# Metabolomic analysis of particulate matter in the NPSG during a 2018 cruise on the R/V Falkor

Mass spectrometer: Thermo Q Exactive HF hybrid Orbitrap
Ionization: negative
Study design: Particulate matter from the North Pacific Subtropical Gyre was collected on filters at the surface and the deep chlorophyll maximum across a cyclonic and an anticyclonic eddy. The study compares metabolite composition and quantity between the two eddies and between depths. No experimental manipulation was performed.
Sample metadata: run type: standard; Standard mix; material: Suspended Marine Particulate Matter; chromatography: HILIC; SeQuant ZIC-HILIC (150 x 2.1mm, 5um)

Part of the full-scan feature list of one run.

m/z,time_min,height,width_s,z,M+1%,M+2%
193.073,18.78,2.3e5,6,-,-,-
191.093,18.78,2.3e5,8,-,-,-
137.046,18.78,2.2e5,8,-,-,-
199.062,18.78,2.1e5,11,-,-,-
203.093,18.78,2.1e5,27,-,-,-
213.089,18.78,2.1e5,6,-,-,-
110.024,18.78,2.1e5,9,-,-,-
158.046,18.78,2.1e5,11,-,-,-
142.040,18.78,2.0e5,11,-,-,-
165.077,18.78,2.0e5,15,-,-,-
161.082,18.78,2.0e5,26,-,-,-
203.057,18.78,2.0e5,6,-,-,-
225.089,18.78,2.0e5,11,-,-,-
117.019,18.78,2.0e5,16,-,-,-
151.051,18.78,2.0e5,16,-,-,-
151.062,18.78,1.8e5,5,-,-,-
104.024,18.78,1.7e5,22,-,-,-
183.067,18.78,1.7e5,16,-,-,-
200.057,18.78,1.7e5,22,-,-,-
112.039,18.78,1.7e5,8,-,-,-
159.030,18.78,1.7e5,15,-,-,-
154.061,18.78,1.7e5,11,-,-,-
180.077,18.78,1.7e5,16,-,-,-
162.030,18.78,1.6e5,24,-,-,-
219.088,18.78,1.6e5,34,-,-,-
135.067,18.78,1.6e5,23,-,-,-
185.046,18.78,1.5e5,7,-,-,-
242.105,18.78,1.5e5,6,-,-,-
243.100,18.78,1.4e5,14,-,-,-
60.979,18.78,1.2e5,7,-,-,-
158.072,18.78,1.2e5,12,-,-,-
100.003,18.78,1.2e5,12,-,-,-
241.085,18.78,1.2e5,11,-,-,-
115.029,18.78,1.1e5,7,-,-,-
174.078,18.78,1.1e5,7,-,-,-
61.011,18.78,1.1e5,6,-,-,-
198.956,18.78,9.8e4,17,-,-,-
214.081,18.81,1.5e5,15,-,-,-
146.024,18.81,1.3e5,33,-,-,-
196.062,18.81,1.3e5,9,-,-,-
227.271,18.83,1.8e5,19,-,-,-
61.027,18.84,2.7e5,38,-,-,-
64.000,18.84,1.4e5,8,-,-,-
135.982,18.86,1.4e5,38,-,-,-
60.869,18.87,3.8e5,9,-,-,-
60.947,18.87,2.1e5,8,-,-,-
61.036,18.87,1.9e5,20,-,-,-
61.009,18.90,1.7e5,13,-,-,-
99.044,18.92,1.2e5,23,-,-,-
171.138,18.92,1.1e5,4,-,-,-
150.959,18.92,1.0e5,27,-,-,-
121.040,19.00,5.0e5,6,-,-,-
138.066,19.00,4.0e5,7,-,-,-
116.024,19.00,2.6e5,12,-,-,-
84.019,19.00,1.9e5,44,-,-,-
67.029,19.00,1.8e5,6,-,-,-
110.024,19.00,1.5e5,5,-,-,-
164.082,19.00,1.4e5,9,-,-,-
104.024,19.00,1.3e5,5,-,-,-
158.046,19.00,1.2e5,13,-,-,-
243.100,19.00,1.1e5,8,-,-,-
226.073,19.00,1.1e5,7,-,-,-
60.869,19.01,5.6e5,15,-,-,-
200.094,19.01,1.5e5,7,-,-,-
119.060,19.01,1.4e5,17,-,-,-
193.073,19.01,1.4e5,6,-,-,-
149.035,19.01,1.2e5,14,-,-,-
217.073,19.01,1.1e5,10,-,-,-
132.019,19.01,1.0e5,5,-,-,-
61.017,19.06,3.9e5,11,-,-,-
61.027,19.07,2.6e5,14,-,-,-
249.970,19.07,1.2e5,16,-,-,-
124.051,19.09,5.6e5,5,-,-,-
152.046,19.09,3.5e5,11,-,-,-
76.987,19.09,2.2e5,11,-,-,-
76.003,19.09,2.0e5,6,-,-,-
135.030,19.09,1.6e5,26,-,-,-
174.078,19.09,1.5e5,7,-,-,-
147.030,19.09,1.1e5,9,-,-,-
94.004,19.10,1.9e5,21,-,-,-
96.056,19.10,1.9e5,87,-,-,-
60.947,19.10,1.8e5,9,-,-,-
129.091,19.12,1.1e5,29,-,-,-
143.070,19.12,1.0e5,18,-,-,-
227.268,19.13,1.8e5,12,-,-,-
61.009,19.13,1.7e5,15,-,-,-
60.974,19.15,1.5e5,11,-,-,-
288.958,19.15,1.1e5,6,-,-,-
95.024,19.16,6.2e5,5,-,-,-
121.040,19.16,5.3e5,5,-,-,-
86.024,19.16,4.8e5,19,-,-,-
202.073,19.16,4.1e5,7,-,-,-
161.046,19.16,3.6e5,5,-,-,-
144.056,19.16,3.3e5,11,-,-,-
127.050,19.16,2.2e5,11,-,-,-
117.019,19.16,1.3e5,12,-,-,-
60.870,19.18,6.2e5,8,-,-,-
173.046,19.18,3.2e5,7,-,-,-
94.029,19.18,2.3e5,10,-,-,-
61.027,19.18,2.2e5,8,-,-,-
84.008,19.18,1.9e5,47,-,-,-
174.974,19.18,1.1e5,12,-,-,-
60.958,19.19,1.1e5,6,-,-,-
73.028,19.21,1.9e5,45,-,-,-
158.072,19.22,1.0e5,8,-,-,-
60.974,19.24,1.2e5,7,-,-,-
76.969,19.24,1.0e5,21,-,-,-
61.017,19.27,1.7e5,9,-,-,-
203.093,19.27,1.5e5,27,-,-,-
162.067,19.29,4.7e5,13,-,-,-
90.009,19.29,4.5e5,4,-,-,-
93.008,19.29,4.2e5,10,-,-,-
165.077,19.29,2.1e5,11,-,-,-
115.029,19.29,1.6e5,14,-,-,-
158.046,19.29,1.4e5,24,-,-,-
200.094,19.29,1.4e5,13,-,-,-
99.044,19.29,1.3e5,15,-,-,-
177.041,19.29,1.2e5,9,-,-,-
183.067,19.29,1.2e5,6,-,-,-
226.073,19.29,1.2e5,11,-,-,-
149.035,19.29,1.1e5,6,-,-,-
141.030,19.29,1.0e5,11,-,-,-
66.009,19.30,5.8e5,12,-,-,-
60.869,19.32,5.5e5,9,-,-,-
61.003,19.32,2.2e5,6,-,-,-
244.925,19.35,9.8e4,10,-,-,-
137.046,19.38,1.2e5,10,-,-,-
196.063,19.38,9.9e4,21,-,-,-
144.975,19.38,9.8e4,6,-,-,-
98.024,19.39,3.8e5,38,-,-,-
114.019,19.39,2.7e5,7,-,-,-
110.024,19.39,1.6e5,48,-,-,-
101.023,19.39,1.2e5,27,-,-,-
151.062,19.39,1.2e5,15,-,-,-
60.973,19.41,1.6e5,26,-,-,-
200.058,19.44,1.4e5,17,-,-,-
110.043,19.45,1.9e5,10,-,-,-
339.905,19.45,1.6e5,11,-,-,-
154.061,19.45,1.4e5,15,-,-,-
98.035,19.45,1.3e5,21,-,-,-
135.982,19.45,1.3e5,8,-,-,-
135.970,19.45,1.1e5,19,-,-,-
60.869,19.47,3.9e5,4,-,-,-
61.009,19.47,1.8e5,43,-,-,-
61.009,19.47,1.3e5,12,-,-,-
61.036,19.48,2.1e5,43,-,-,-
185.082,19.48,1.7e5,12,-,-,-
60.974,19.48,1.6e5,42,-,-,-
96.056,19.50,1.8e5,17,-,-,-
160.062,19.50,1.5e5,18,-,-,-
132.019,19.50,1.3e5,14,-,-,-
203.057,19.50,1.3e5,23,-,-,-
146.024,19.53,1.2e5,17,-,-,-
143.071,19.53,1.1e5,10,-,-,-
156.056,19.53,1.0e5,17,-,-,-
60.870,19.54,6.1e5,13,-,-,-
61.027,19.54,2.5e5,45,-,-,-
176.046,19.54,1.3e5,21,-,-,-
61.004,19.54,1.3e5,7,-,-,-
264.922,19.54,1.2e5,8,-,-,-
60.957,19.57,2.7e5,15,-,-,-
249.970,19.57,1.1e5,5,-,-,-
100.003,19.57,1.1e5,6,-,-,-
149.054,19.57,1.1e5,9,-,-,-
138.019,19.57,1.0e5,18,-,-,-
164.082,19.59,1.7e5,21,-,-,-
119.060,19.59,1.6e5,24,-,-,-
98.035,19.59,1.5e5,10,-,-,-
135.067,19.59,1.4e5,24,-,-,-
147.030,19.59,1.2e5,8,-,-,-
142.040,19.59,1.1e5,11,-,-,-
199.062,19.59,1.0e5,10,-,-,-
232.084,19.59,1.0e5,8,-,-,-
97.040,19.61,3.1e5,6,-,-,-
76.003,19.61,1.7e5,9,-,-,-
200.094,19.61,1.3e5,8,-,-,-
104.024,19.61,1.2e5,33,-,-,-
151.050,19.62,1.5e5,32,-,-,-
227.270,19.64,1.8e5,37,-,-,-
85.028,19.64,9.8e4,12,-,-,-
60.967,19.65,4.4e5,20,-,-,-
173.977,19.68,1.3e5,43,-,-,-
76.969,19.68,1.3e5,18,-,-,-
166.054,19.68,1.1e5,25,-,-,-
107.024,19.70,6.6e5,33,-,-,-
90.009,19.70,4.7e5,5,-,-,-
67.029,19.70,2.4e5,20,-,-,-
257.922,19.70,1.8e5,40,-,-,-
265.921,19.70,1.1e5,6,-,-,-
171.067,19.71,7.7e5,5,-,-,-
124.051,19.71,4.9e5,13,-,-,-
125.035,19.71,4.8e5,38,-,-,-
164.046,19.71,3.7e5,5,-,-,-
160.051,19.71,3.6e5,5,-,-,-
117.019,19.71,2.2e5,5,-,-,-
188.057,19.71,2.0e5,8,-,-,-
210.078,19.71,1.9e5,21,-,-,-
200.057,19.71,1.8e5,5,-,-,-
61.010,19.71,1.7e5,9,-,-,-
193.073,19.71,1.7e5,20,-,-,-
185.082,19.71,1.6e5,17,-,-,-
191.093,19.71,1.4e5,32,-,-,-
179.057,19.71,1.4e5,16,-,-,-
213.089,19.71,1.4e5,13,-,-,-
183.067,19.71,1.3e5,18,-,-,-
60.982,19.73,5.6e5,8,-,-,-
61.017,19.74,4.2e5,22,-,-,-
135.019,19.74,1.3e5,12,-,-,-
248.922,19.79,1.7e5,49,-,-,-
60.870,19.80,5.6e5,7,-,-,-
61.004,19.80,1.7e5,16,-,-,-
129.091,19.80,1.4e5,27,-,-,-
339.905,19.83,1.6e5,21,-,-,-
122.967,19.85,2.5e5,32,-,-,-
179.057,19.85,1.4e5,6,-,-,-
203.093,19.85,1.4e5,16,-,-,-
127.050,19.85,1.3e5,5,-,-,-
199.062,19.85,1.1e5,16,-,-,-
143.071,19.85,1.0e5,16,-,-,-
60.870,19.87,4.9e5,4,-,-,-
249.970,19.87,1.2e5,20,-,-,-
108.039,19.87,1.1e5,6,-,-,-
176.046,19.88,1.2e5,7,-,-,-
144.975,19.90,1.5e5,52,-,-,-
135.970,19.91,1.2e5,17,-,-,-
158.046,19.94,1.1e5,9,-,-,-
135.982,19.94,1.1e5,7,-,-,-
96.959,19.96,3.4e5,6,-,-,-
199.170,19.96,1.9e5,30,-,-,-
200.057,19.96,1.0e5,15,-,-,-
60.869,19.97,5.4e5,6,-,-,-
157.015,19.97,1.4e5,34,-,-,-
227.266,20.00,1.8e5,16,-,-,-
61.004,20.02,1.9e5,10,-,-,-
127.039,20.02,1.1e5,9,-,-,-
60.978,20.02,1.0e5,8,-,-,-
200.912,20.03,1.6e5,38,-,-,-
61.027,20.06,2.8e5,22,-,-,-
246.930,20.06,1.6e5,44,-,-,-
264.922,20.06,1.0e5,7,-,-,-
65.997,20.09,6.3e5,16,-,-,-
60.870,20.09,5.7e5,6,-,-,-
97.040,20.09,3.5e5,9,-,-,-
84.008,20.09,1.8e5,49,-,-,-
199.062,20.09,1.2e5,7,-,-,-
66.009,20.11,5.6e5,8,-,-,-
166.957,20.13,1.4e5,25,-,-,-
277.918,20.13,1.1e5,22,-,-,-
110.024,20.14,1.6e5,17,-,-,-
108.039,20.14,1.4e5,68,-,-,-
185.083,20.14,1.4e5,5,-,-,-
232.084,20.14,1.3e5,9,-,-,-
164.082,20.14,1.2e5,9,-,-,-
165.078,20.14,1.2e5,11,-,-,-
156.056,20.14,1.1e5,21,-,-,-
158.035,20.14,1.1e5,6,-,-,-
229.084,20.14,1.1e5,8,-,-,-
93.008,20.16,3.7e5,7,-,-,-
108.056,20.16,1.6e5,17,-,-,-
191.093,20.16,1.3e5,11,-,-,-
159.030,20.16,1.2e5,22,-,-,-
211.074,20.16,1.1e5,7,-,-,-
86.024,20.17,5.5e5,12,-,-,-
67.029,20.17,2.4e5,15,-,-,-
84.019,20.17,2.0e5,15,-,-,-
151.051,20.17,1.7e5,14,-,-,-
200.094,20.17,1.5e5,27,-,-,-
135.030,20.17,1.3e5,14,-,-,-
92.032,20.17,1.2e5,6,-,-,-
180.077,20.17,1.2e5,10,-,-,-
204.089,20.17,1.2e5,5,-,-,-
153.030,20.17,1.1e5,9,-,-,-
168.041,20.17,1.1e5,8,-,-,-
190.062,20.17,1.0e5,5,-,-,-
200.912,20.19,1.4e5,10,-,-,-
230.105,20.19,1.2e5,15,-,-,-
151.062,20.19,1.1e5,15,-,-,-
61.009,20.20,1.5e5,7,-,-,-
76.969,20.20,1.1e5,9,-,-,-
60.967,20.22,4.5e5,6,-,-,-
104.024,20.22,1.3e5,17,-,-,-
256.947,20.23,2.0e5,28,-,-,-
210.059,20.23,1.6e5,42,-,-,-
215.074,20.23,1.4e5,17,-,-,-
129.091,20.23,1.2e5,29,-,-,-
137.046,20.23,1.0e5,23,-,-,-
135.982,20.25,1.1e5,32,-,-,-
127.039,20.25,1.1e5,11,-,-,-
230.967,20.25,1.0e5,9,-,-,-
80.964,20.26,4.5e5,31,-,-,-
76.003,20.26,1.7e5,15,-,-,-
132.019,20.26,1.2e5,17,-,-,-
322.919,20.26,1.2e5,12,-,-,-
108.019,20.28,5.6e5,7,-,-,-
94.004,20.28,1.9e5,8,-,-,-
98.035,20.28,1.8e5,8,-,-,-
173.977,20.28,1.4e5,9,-,-,-
112.039,20.28,1.1e5,17,-,-,-
90.009,20.29,3.7e5,6,-,-,-
135.055,20.29,2.2e5,7,-,-,-
174.067,20.29,1.6e5,22,-,-,-
172.051,20.29,1.4e5,10,-,-,-
160.062,20.29,1.1e5,19,-,-,-
249.970,20.31,1.2e5,55,-,-,-
166.957,20.31,1.1e5,10,-,-,-
101.060,20.32,1.9e5,27,-,-,-
214.080,20.34,1.6e5,25,-,-,-
99.044,20.34,1.1e5,27,-,-,-
136.947,20.34,9.9e4,5,-,-,-
60.957,20.35,2.2e5,15,-,-,-
157.015,20.35,2.1e5,5,-,-,-
171.138,20.40,1.3e5,73,-,-,-
61.017,20.41,4.3e5,20,-,-,-
61.009,20.41,2.0e5,22,-,-,-
129.055,20.41,1.9e5,50,-,-,-
60.947,20.41,1.8e5,18,-,-,-
60.974,20.41,1.6e5,16,-,-,-
109.941,20.43,4.1e5,142,-,-,-
188.954,20.43,1.3e5,6,-,-,-
115.075,20.46,2.7e5,73,-,-,-
61.003,20.46,2.5e5,12,-,-,-
93.008,20.48,7.8e5,5,-,-,-
99.019,20.48,4.6e5,5,-,-,-
146.035,20.48,4.0e5,6,-,-,-
150.030,20.48,3.6e5,7,-,-,-
114.019,20.48,3.5e5,5,-,-,-
198.078,20.48,3.1e5,6,-,-,-
120.019,20.48,2.6e5,7,-,-,-
178.062,20.48,2.6e5,19,-,-,-
151.050,20.48,2.3e5,11,-,-,-
135.030,20.48,2.2e5,17,-,-,-
149.035,20.48,2.1e5,12,-,-,-
104.024,20.48,2.0e5,20,-,-,-
176.046,20.48,1.9e5,57,-,-,-
151.062,20.48,1.9e5,36,-,-,-
203.093,20.48,1.8e5,10,-,-,-
76.003,20.48,1.8e5,21,-,-,-
164.082,20.48,1.8e5,14,-,-,-
119.060,20.48,1.7e5,8,-,-,-
165.078,20.48,1.6e5,18,-,-,-
210.078,20.48,1.4e5,69,-,-,-
155.036,20.48,1.2e5,7,-,-,-
230.105,20.48,1.1e5,10,-,-,-
166.054,20.48,1.1e5,30,-,-,-
189.041,20.48,1.0e5,8,-,-,-
95.060,20.48,1.0e5,7,-,-,-
175.062,20.49,7.3e5,36,-,-,-
107.043,20.49,5.9e5,16,-,-,-
162.067,20.49,5.5e5,5,-,-,-
186.078,20.49,5.0e5,5,-,-,-
111.019,20.49,5.0e5,5,-,-,-
177.078,20.49,4.3e5,6,-,-,-
138.030,20.49,3.1e5,5,-,-,-
123.019,20.49,2.9e5,7,-,-,-
184.062,20.49,2.1e5,9,-,-,-
160.062,20.49,2.1e5,19,-,-,-
174.067,20.49,2.0e5,20,-,-,-
188.057,20.49,1.9e5,7,-,-,-
158.035,20.49,1.5e5,7,-,-,-
86.024,20.51,7.8e5,5,-,-,-
189.078,20.51,6.6e5,6,-,-,-
138.066,20.51,5.7e5,5,-,-,-
69.008,20.51,4.9e5,6,-,-,-
161.046,20.51,4.8e5,10,-,-,-
96.008,20.51,4.5e5,5,-,-,-
166.062,20.51,4.3e5,6,-,-,-
164.046,20.51,4.3e5,5,-,-,-
152.046,20.51,4.1e5,5,-,-,-
140.046,20.51,4.0e5,6,-,-,-
139.050,20.51,4.0e5,5,-,-,-
116.024,20.51,3.6e5,6,-,-,-
193.073,20.51,3.4e5,6,-,-,-
113.035,20.51,3.3e5,5,-,-,-
94.004,20.51,3.1e5,5,-,-,-
127.050,20.51,3.0e5,8,-,-,-
191.057,20.51,2.9e5,8,-,-,-
190.073,20.51,2.9e5,10,-,-,-
134.071,20.51,2.7e5,8,-,-,-
179.057,20.51,2.6e5,18,-,-,-
98.035,20.51,2.6e5,8,-,-,-
228.089,20.51,2.5e5,9,-,-,-
84.019,20.51,2.3e5,6,-,-,-
84.008,20.51,2.2e5,16,-,-,-
96.056,20.51,2.2e5,30,-,-,-
227.265,20.51,2.1e5,29,-,-,-
110.024,20.51,2.1e5,23,-,-,-
117.019,20.51,2.1e5,6,-,-,-
191.093,20.51,2.0e5,10,-,-,-
112.039,20.51,1.9e5,28,-,-,-
141.030,20.51,1.7e5,11,-,-,-
100.039,20.51,1.7e5,108,-,-,-
177.041,20.51,1.7e5,9,-,-,-
183.067,20.51,1.6e5,29,-,-,-
203.057,20.51,1.4e5,13,-,-,-
229.084,20.51,1.4e5,18,-,-,-
174.078,20.51,1.4e5,13,-,-,-
217.073,20.51,1.3e5,9,-,-,-
85.028,20.51,1.3e5,24,-,-,-
213.089,20.51,1.1e5,14,-,-,-
158.072,20.51,1.1e5,12,-,-,-
